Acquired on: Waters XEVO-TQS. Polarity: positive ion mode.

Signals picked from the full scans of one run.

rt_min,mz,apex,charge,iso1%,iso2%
0.51,757.419,4.3e7,-,-,-
0.57,781.549,4.3e7,-,-,-
0.63,782.061,5.1e7,-,-,-
0.63,782.125,4.7e7,-,-,-
0.65,782.189,4.4e7,-,-,-
0.65,782.253,4.3e7,-,-,-
0.80,612.889,4.9e7,-,-,-
0.80,759.979,4.4e7,-,-,-
0.82,832.818,4.2e7,-,-,-
0.86,613.145,4.7e7,-,-,-
0.90,760.043,4.2e7,-,-,-
0.91,612.953,5.2e7,-,-,-
0.91,613.081,4.7e7,-,-,-
0.91,759.723,4.3e7,-,-,-
0.91,683.362,4.2e7,-,-,-
0.91,832.626,4.1e7,-,-,-
0.95,612.825,5.3e7,-,-,-
0.95,538.318,4.8e7,-,-,-
0.95,538.382,4.4e7,-,-,-
0.97,613.017,4.9e7,-,-,-
0.99,832.434,4.2e7,-,-,-
1.01,686.499,4.5e7,-,-,-
1.03,762.219,4.2e7,-,-,-
1.03,832.882,4.2e7,-,-,-
1.05,538.254,5.2e7,-,-,-
1.05,713.318,4.8e7,-,-,-
1.07,713.382,4.3e7,-,-,-
1.07,759.211,4.3e7,-,-,-
1.07,695.396,4.2e7,-,-,-
1.18,279.381,1.3e8,-,-,-
1.18,279.317,1.3e8,-,-,-
1.18,279.253,1.3e8,-,-,-
1.18,279.189,1.3e8,-,-,-
1.18,279.125,1.3e8,-,-,-
1.18,279.061,1.3e8,-,-,-
1.18,278.997,1.3e8,-,-,-
1.18,278.933,1.3e8,-,-,-
1.18,278.869,1.3e8,-,-,-
1.18,278.805,1.3e8,-,-,-
1.18,278.741,1.3e8,-,-,-
1.18,278.677,1.3e8,-,-,-
1.18,278.613,1.3e8,-,-,-
1.18,278.549,1.3e8,-,-,-
1.18,714.534,1.3e8,-,-,-
1.18,715.238,1.3e8,-,-,-
1.18,715.302,1.3e8,-,-,-
1.18,716.198,9.3e7,-,-,-
1.20,714.406,1.3e8,-,-,-
1.20,714.470,1.3e8,-,-,-
1.20,715.366,1.3e8,-,-,-
1.20,715.430,1.3e8,-,-,-
1.20,715.494,1.3e8,-,-,-
1.20,715.622,1.3e8,-,-,-
1.20,715.558,1.3e8,-,-,-
1.20,715.686,1.2e8,-,-,-
1.20,715.814,1.2e8,-,-,-
1.20,715.750,1.2e8,-,-,-
1.20,715.878,1.2e8,-,-,-
1.20,716.006,1.2e8,-,-,-
1.20,715.942,1.2e8,-,-,-
1.20,714.342,1.1e8,-,-,-
1.20,716.134,1.0e8,-,-,-
1.20,716.262,8.7e7,-,-,-
1.20,716.326,7.9e7,-,-,-
1.20,716.390,6.2e7,-,-,-
1.20,714.278,6.0e7,-,-,-
1.20,716.454,5.4e7,-,-,-
1.20,716.518,4.3e7,-,-,-
1.22,716.070,1.1e8,-,-,-
1.22,730.216,6.3e7,-,-,-
1.26,733.352,5.9e7,-,-,-
1.26,733.416,5.2e7,-,-,-
1.28,764.972,1.3e8,-,-,-
1.28,764.843,1.3e8,-,-,-
1.28,765.100,1.3e8,-,-,-
1.28,765.035,1.3e8,-,-,-
1.28,764.780,1.3e8,-,-,-
1.28,753.258,1.3e8,-,-,-
1.28,753.706,5.5e7,-,-,-
1.28,753.642,4.9e7,-,-,-
1.28,753.834,4.4e7,-,-,-
1.29,764.651,1.3e8,-,-,-
1.29,764.908,1.3e8,-,-,-
1.29,765.292,1.3e8,-,-,-
1.29,765.228,1.3e8,-,-,-
1.29,765.164,1.3e8,-,-,-
1.29,764.716,1.3e8,-,-,-
1.29,750.314,1.3e8,-,-,-
1.29,750.250,6.9e7,-,-,-
1.29,753.578,5.9e7,-,-,-
1.29,413.366,5.8e7,-,-,-
1.29,753.770,4.6e7,-,-,-
1.29,753.898,4.6e7,-,-,-
1.31,764.587,1.3e8,-,-,-
1.31,753.322,1.2e8,-,-,-
1.31,753.514,7.3e7,-,-,-
1.35,233.864,1.3e8,-,-,-
1.35,233.928,1.3e8,-,-,-
1.35,758.507,4.4e7,-,-,-
1.37,764.524,1.3e8,-,-,-
1.37,233.736,1.3e8,-,-,-
1.37,233.800,1.3e8,-,-,-
1.37,233.992,1.3e8,-,-,-
1.37,765.868,1.3e8,-,-,-
1.37,765.548,1.3e8,-,-,-
1.37,765.804,1.3e8,-,-,-
1.37,766.124,1.2e8,-,-,-
1.37,766.316,9.5e7,-,-,-
1.37,766.444,8.1e7,-,-,-
1.37,766.508,6.6e7,-,-,-
1.37,766.700,5.0e7,-,-,-
1.37,766.828,4.6e7,-,-,-
1.37,767.020,4.4e7,-,-,-
1.37,766.956,4.3e7,-,-,-
1.37,758.635,4.3e7,-,-,-
1.39,233.672,1.3e8,-,-,-
1.39,233.544,1.3e8,-,-,-
1.39,234.056,1.3e8,-,-,-
1.39,765.420,1.3e8,-,-,-
1.39,765.356,1.3e8,-,-,-
1.39,235.912,1.3e8,-,-,-
1.39,235.784,1.3e8,-,-,-
1.39,235.656,1.3e8,-,-,-
1.39,235.592,1.3e8,-,-,-
1.39,235.720,1.3e8,-,-,-
1.39,236.040,1.3e8,-,-,-
1.39,765.612,1.3e8,-,-,-
1.39,765.676,1.3e8,-,-,-
1.39,765.740,1.3e8,-,-,-
1.39,765.932,1.3e8,-,-,-
1.39,765.996,1.3e8,-,-,-
1.39,766.252,1.1e8,-,-,-
1.39,766.380,8.5e7,-,-,-
1.39,766.636,5.1e7,-,-,-
1.39,757.547,4.9e7,-,-,-
1.39,766.764,4.8e7,-,-,-
1.39,758.443,4.6e7,-,-,-
1.39,758.763,4.5e7,-,-,-
1.39,754.346,4.5e7,-,-,-
1.39,767.084,4.4e7,-,-,-
1.39,754.282,4.2e7,-,-,-
1.39,754.987,4.2e7,-,-,-
1.41,233.608,1.3e8,-,-,-
1.41,233.480,1.3e8,-,-,-
1.41,235.976,1.3e8,-,-,-
1.41,235.848,1.3e8,-,-,-
1.41,766.188,1.2e8,-,-,-
1.41,764.395,9.2e7,-,-,-
1.41,754.666,4.9e7,-,-,-
1.41,754.538,4.7e7,-,-,-
1.41,754.730,4.7e7,-,-,-
1.41,754.858,4.5e7,-,-,-
1.41,754.410,4.5e7,-,-,-
1.41,758.251,4.4e7,-,-,-
1.41,754.795,4.3e7,-,-,-
1.41,754.922,4.3e7,-,-,-
1.43,234.120,1.3e8,-,-,-
1.43,765.484,1.3e8,-,-,-
1.43,236.104,1.3e8,-,-,-
1.43,766.060,1.3e8,-,-,-
1.43,764.459,1.3e8,-,-,-
1.43,766.572,5.9e7,-,-,-
1.43,754.602,4.7e7,-,-,-
1.43,754.474,4.6e7,-,-,-
1.43,766.892,4.5e7,-,-,-
1.43,755.051,4.2e7,-,-,-
1.45,235.464,1.3e8,-,-,-
1.45,235.528,1.3e8,-,-,-
1.45,764.331,5.1e7,-,-,-
1.47,324.577,1.3e8,-,-,-
1.47,324.641,1.3e8,-,-,-
1.47,324.769,1.3e8,-,-,-
1.47,234.184,1.3e8,-,-,-
1.47,757.675,5.5e7,-,-,-
1.47,758.699,4.5e7,-,-,-
1.49,324.449,1.3e8,-,-,-
1.49,324.513,1.3e8,-,-,-
1.49,324.705,1.3e8,-,-,-
1.49,324.897,1.3e8,-,-,-
1.49,324.961,1.3e8,-,-,-
1.49,236.168,1.3e8,-,-,-
1.52,324.833,1.3e8,-,-,-
1.52,322.721,1.3e8,-,-,-
1.52,178.998,6.3e7,-,-,-
1.52,178.678,6.0e7,-,-,-
1.52,178.614,5.7e7,-,-,-
1.52,147.372,5.6e7,-,-,-
1.52,234.376,4.5e7,-,-,-
1.52,236.361,4.4e7,-,-,-
1.54,325.025,1.3e8,-,-,-
1.54,322.849,1.3e8,-,-,-
1.54,235.400,1.3e8,-,-,-
1.54,233.416,1.3e8,-,-,-
1.54,233.352,1.3e8,-,-,-
1.54,323.105,1.2e8,-,-,-
1.54,235.336,1.1e8,-,-,-
1.54,322.272,1.1e8,-,-,-
1.54,267.858,1.1e8,-,-,-
1.54,267.730,1.1e8,-,-,-
1.54,269.778,9.6e7,-,-,-
1.54,324.193,9.2e7,-,-,-
1.54,237.769,7.9e7,-,-,-
1.54,322.208,7.9e7,-,-,-
1.54,237.897,7.5e7,-,-,-
1.54,237.833,7.4e7,-,-,-
1.54,237.961,7.3e7,-,-,-
1.54,269.458,7.3e7,-,-,-
1.54,237.641,6.9e7,-,-,-
1.54,238.089,6.8e7,-,-,-
1.54,267.410,6.5e7,-,-,-
1.54,178.742,6.4e7,-,-,-
1.54,179.254,5.8e7,-,-,-
1.54,356.841,5.6e7,-,-,-
1.54,250.637,5.5e7,-,-,-
1.54,250.701,5.4e7,-,-,-
1.54,252.877,5.3e7,-,-,-
1.54,269.394,5.1e7,-,-,-
1.54,233.288,5.1e7,-,-,-
1.54,251.085,5.1e7,-,-,-
1.54,252.813,5.0e7,-,-,-
1.54,413.942,5.0e7,-,-,-
1.54,413.238,4.9e7,-,-,-
1.54,250.573,4.8e7,-,-,-
1.54,356.393,4.6e7,-,-,-
1.54,251.149,4.5e7,-,-,-
1.56,324.385,1.3e8,-,-,-
1.56,322.528,1.3e8,-,-,-
1.56,322.592,1.3e8,-,-,-
1.56,322.656,1.3e8,-,-,-
1.56,322.785,1.3e8,-,-,-
1.56,322.913,1.3e8,-,-,-
1.56,322.977,1.3e8,-,-,-
1.56,324.321,1.3e8,-,-,-
1.56,325.089,1.3e8,-,-,-
1.56,324.257,1.3e8,-,-,-
1.56,322.400,1.3e8,-,-,-
1.56,322.464,1.3e8,-,-,-
1.56,236.232,1.3e8,-,-,-
1.56,234.248,1.3e8,-,-,-
1.56,323.041,1.3e8,-,-,-
1.56,322.336,1.2e8,-,-,-
1.56,267.986,1.2e8,-,-,-
1.56,267.794,1.1e8,-,-,-
1.56,267.922,1.1e8,-,-,-
1.56,325.153,1.0e8,-,-,-
1.56,267.666,1.0e8,-,-,-
1.56,267.602,9.9e7,-,-,-
1.56,269.906,9.6e7,-,-,-
1.56,269.970,9.6e7,-,-,-
1.56,270.034,9.5e7,-,-,-
1.56,269.714,9.4e7,-,-,-
1.56,269.842,9.2e7,-,-,-
1.56,267.538,9.1e7,-,-,-
1.56,269.650,8.9e7,-,-,-
1.56,270.098,8.9e7,-,-,-
1.56,269.586,8.6e7,-,-,-
1.56,269.522,8.3e7,-,-,-
1.56,341.733,8.2e7,-,-,-
1.56,267.474,8.2e7,-,-,-
1.56,234.312,8.1e7,-,-,-
1.56,341.669,7.9e7,-,-,-
1.56,341.925,7.8e7,-,-,-
1.56,341.861,7.8e7,-,-,-
1.56,323.169,7.7e7,-,-,-
1.56,270.162,7.7e7,-,-,-
1.56,341.541,7.5e7,-,-,-
1.56,341.797,7.4e7,-,-,-
1.56,341.605,7.3e7,-,-,-
1.56,236.296,7.3e7,-,-,-
1.56,179.062,7.1e7,-,-,-
1.56,179.190,7.1e7,-,-,-
1.56,238.025,7.0e7,-,-,-
1.56,179.126,6.9e7,-,-,-
1.56,178.934,6.8e7,-,-,-
1.56,358.825,6.8e7,-,-,-
1.56,178.870,6.7e7,-,-,-
1.56,237.577,6.7e7,-,-,-
1.56,341.989,6.7e7,-,-,-
1.56,358.633,6.7e7,-,-,-
1.56,413.750,6.7e7,-,-,-
1.56,358.761,6.5e7,-,-,-
1.56,237.513,6.5e7,-,-,-
1.56,413.814,6.5e7,-,-,-
1.56,358.953,6.4e7,-,-,-
1.56,178.806,6.3e7,-,-,-
1.56,339.749,6.1e7,-,-,-
1.56,250.957,6.0e7,-,-,-
1.56,250.829,5.8e7,-,-,-
1.56,251.021,5.8e7,-,-,-
1.56,260.944,5.6e7,-,-,-
1.56,238.153,5.6e7,-,-,-
1.56,342.117,5.6e7,-,-,-
1.56,356.777,5.5e7,-,-,-
1.56,356.585,5.4e7,-,-,-
1.56,358.377,5.4e7,-,-,-
1.56,413.302,5.4e7,-,-,-
1.56,260.816,5.2e7,-,-,-
1.56,339.493,5.0e7,-,-,-
1.56,262.928,4.7e7,-,-,-
1.56,252.685,4.7e7,-,-,-
1.56,358.313,4.6e7,-,-,-
1.62,460.223,1.3e8,-,-,-
1.62,460.159,1.3e8,-,-,-
1.62,460.095,1.3e8,-,-,-
1.62,460.031,1.3e8,-,-,-
1.62,459.967,1.3e8,-,-,-
1.62,459.903,1.3e8,-,-,-
1.62,460.287,1.3e8,-,-,-
1.62,488.261,1.3e8,-,-,-
1.62,488.197,1.3e8,-,-,-
1.62,488.069,1.3e8,-,-,-
1.62,488.005,1.3e8,-,-,-
1.62,487.941,1.3e8,-,-,-
1.62,487.877,1.3e8,-,-,-
1.62,460.415,1.3e8,-,-,-
1.62,460.480,1.3e8,-,-,-
1.62,460.543,1.3e8,-,-,-
1.62,460.608,1.3e8,-,-,-
1.62,460.352,1.3e8,-,-,-
1.62,488.389,1.3e8,-,-,-
1.62,488.453,1.3e8,-,-,-
1.62,515.466,1.3e8,-,-,-
1.62,515.402,1.3e8,-,-,-
1.62,515.338,1.3e8,-,-,-
1.62,515.274,1.3e8,-,-,-
1.62,515.210,1.3e8,-,-,-
1.62,515.146,1.3e8,-,-,-
1.62,515.082,1.3e8,-,-,-
1.62,515.018,1.3e8,-,-,-
1.62,488.517,1.3e8,-,-,-
1.62,513.801,1.3e8,-,-,-
1.62,513.865,1.3e8,-,-,-
1.62,513.929,1.3e8,-,-,-
1.62,514.634,1.3e8,-,-,-
1.62,514.698,1.3e8,-,-,-
1.62,514.762,1.3e8,-,-,-
1.62,514.826,1.3e8,-,-,-
1.62,514.890,1.3e8,-,-,-
1.62,514.954,1.3e8,-,-,-
1.62,515.530,1.3e8,-,-,-
1.62,515.594,1.3e8,-,-,-
1.62,515.658,1.3e8,-,-,-
1.62,515.722,1.3e8,-,-,-
1.62,515.786,1.3e8,-,-,-
1.65,362.154,1.3e8,-,-,-
1.65,362.218,1.3e8,-,-,-
1.65,362.282,1.3e8,-,-,-
1.65,362.346,1.3e8,-,-,-
1.65,362.410,1.3e8,-,-,-
1.65,362.474,1.3e8,-,-,-
1.65,362.538,1.3e8,-,-,-
1.65,362.090,1.3e8,-,-,-
1.65,362.026,1.3e8,-,-,-
1.65,361.898,1.3e8,-,-,-
1.65,361.962,1.3e8,-,-,-
1.65,361.834,1.3e8,-,-,-
1.65,388.336,1.3e8,-,-,-
1.65,388.400,1.3e8,-,-,-
1.65,388.272,1.2e8,-,-,-
1.65,268.242,1.2e8,-,-,-
1.65,326.433,1.2e8,-,-,-
1.65,268.178,1.2e8,-,-,-
1.65,268.050,1.2e8,-,-,-
1.65,388.144,1.2e8,-,-,-
1.65,388.016,1.2e8,-,-,-
1.65,388.080,1.1e8,-,-,-
1.65,268.114,1.1e8,-,-,-
1.65,388.208,1.1e8,-,-,-
1.65,388.464,1.1e8,-,-,-
1.65,388.528,1.1e8,-,-,-
1.65,326.241,1.1e8,-,-,-
1.65,326.305,1.0e8,-,-,-
1.65,387.888,1.0e8,-,-,-
1.65,326.369,1.0e8,-,-,-
1.65,326.177,1.0e8,-,-,-
1.65,387.952,9.9e7,-,-,-
1.65,326.113,9.4e7,-,-,-
1.65,326.049,9.4e7,-,-,-
1.65,388.592,8.7e7,-,-,-
1.65,387.824,8.0e7,-,-,-
1.65,325.921,7.9e7,-,-,-
1.65,388.656,7.2e7,-,-,-
1.65,325.857,7.0e7,-,-,-
1.65,387.760,6.0e7,-,-,-
1.65,388.720,5.6e7,-,-,-
1.65,388.784,4.6e7,-,-,-
1.67,362.602,1.3e8,-,-,-
1.67,240.458,1.3e8,-,-,-
1.67,240.394,1.3e8,-,-,-
1.67,239.818,1.3e8,-,-,-
1.67,239.882,1.3e8,-,-,-
1.67,239.946,1.3e8,-,-,-
1.67,240.010,1.3e8,-,-,-
1.67,240.074,1.3e8,-,-,-
1.67,240.138,1.3e8,-,-,-
1.67,240.202,1.3e8,-,-,-
1.67,240.266,1.3e8,-,-,-
1.67,240.330,1.3e8,-,-,-
1.67,304.796,1.3e8,-,-,-
1.67,304.860,1.3e8,-,-,-
